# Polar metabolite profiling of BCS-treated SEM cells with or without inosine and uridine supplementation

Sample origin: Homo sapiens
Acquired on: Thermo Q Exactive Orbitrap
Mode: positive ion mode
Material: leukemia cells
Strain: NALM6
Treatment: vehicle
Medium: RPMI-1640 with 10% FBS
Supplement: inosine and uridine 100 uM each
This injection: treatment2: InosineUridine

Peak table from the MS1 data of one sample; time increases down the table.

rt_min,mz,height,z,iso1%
9.40,195.076,1.8e5,-,-
9.40,285.071,1.8e5,-,-
9.40,127.050,1.7e5,-,-
9.40,219.057,1.7e5,-,-
9.40,242.066,1.6e5,-,-
9.40,286.055,1.5e5,-,-
9.40,142.050,1.5e5,-,-
9.40,445.098,1.4e5,-,-
9.40,488.124,1.4e5,-,-
9.40,188.055,1.0e5,-,-
9.42,262.103,6.0e5,-,-
9.42,266.087,5.1e5,-,-
9.42,292.113,3.1e5,-,-
9.42,734.567,2.1e5,-,-
9.42,663.453,2.1e5,-,-
9.42,307.077,2.0e5,-,-
9.42,607.101,1.7e5,-,-
9.42,247.056,1.4e5,-,-
9.42,225.039,1.0e5,-,-
9.44,204.050,9.9e5,-,-
9.44,358.097,9.6e5,-,-
9.44,390.063,3.0e5,-,-
9.44,335.097,2.6e5,-,-
9.44,332.060,2.5e5,-,-
9.44,212.055,1.7e5,-,-
9.44,353.107,1.6e5,-,-
9.44,414.060,1.5e5,-,-
9.44,188.092,1.5e5,-,-
9.44,449.090,1.4e5,-,-
9.44,329.048,1.2e5,-,-
9.44,141.066,1.0e5,-,-
9.46,337.087,5.4e5,-,-
9.46,231.069,2.0e5,-,-
9.46,270.059,1.8e5,-,-
9.46,444.078,1.6e5,-,-
9.46,379.027,1.5e5,-,-
9.46,168.029,1.5e5,-,-
9.46,203.055,1.4e5,-,-
9.46,202.071,1.4e5,-,-
9.46,361.076,1.3e5,-,-
9.48,221.077,5.9e5,-,-
9.48,186.062,3.5e5,-,-
9.48,302.087,1.4e5,-,-
9.48,379.086,1.3e5,-,-
9.48,172.141,1.1e5,-,-
9.48,116.034,1.0e5,-,-
9.48,171.040,1.0e5,-,-
9.50,146.165,1.6e5,-,-
9.50,245.194,1.5e5,-,-
9.50,187.021,1.5e5,-,-
9.50,209.154,1.4e5,-,-
9.50,209.003,1.3e5,-,-
9.50,143.045,1.3e5,-,-
9.50,373.074,1.2e5,-,-
9.50,129.066,1.0e5,-,-
9.50,720.587,8.7e4,-,-
9.52,246.985,4.4e5,-,-
9.52,141.041,2.3e5,-,-
9.52,324.058,1.8e5,-,-
9.52,158.045,1.5e5,-,-
9.52,391.086,1.5e5,-,-
9.52,250.056,1.3e5,-,-
9.52,123.080,1.2e5,-,-
9.52,172.116,1.1e5,-,-
9.54,314.108,3.9e5,-,-
9.54,236.076,3.8e5,-,-
9.54,264.071,3.7e5,-,-
9.54,173.201,2.5e5,-,-
9.54,270.102,2.4e5,-,-
9.54,433.095,1.9e5,-,-
9.54,410.373,1.5e5,-,-
9.54,394.352,1.4e5,-,-
9.54,194.102,1.3e5,-,-
9.54,401.070,1.2e5,-,-
9.54,358.367,8.8e4,-,-
9.55,478.083,2.8e5,-,-
9.55,176.092,1.2e5,-,-
9.55,231.061,1.2e5,-,-
9.55,164.128,1.1e5,-,-
9.55,230.175,9.6e4,-,-
9.55,548.504,8.8e4,-,-
9.57,303.068,2.0e5,-,-
9.57,177.087,1.1e5,-,-
9.57,182.081,9.0e4,-,-
9.59,338.076,6.4e5,-,-
9.59,444.379,5.0e5,-,-
9.59,248.087,3.2e5,-,-
9.59,252.993,1.1e5,-,-
9.59,295.211,9.5e4,-,-
9.59,390.103,9.2e4,-,-
9.59,160.097,8.5e4,-,-
9.61,184.049,3.0e5,-,-
9.61,283.018,2.7e5,-,-
9.61,184.143,1.5e5,-,-
9.61,340.027,1.3e5,-,-
9.61,166.086,8.1e4,-,-
9.63,461.358,9.2e5,-,-
9.63,246.060,2.9e5,-,-
9.63,214.099,9.4e4,-,-
9.63,156.102,8.0e4,-,-
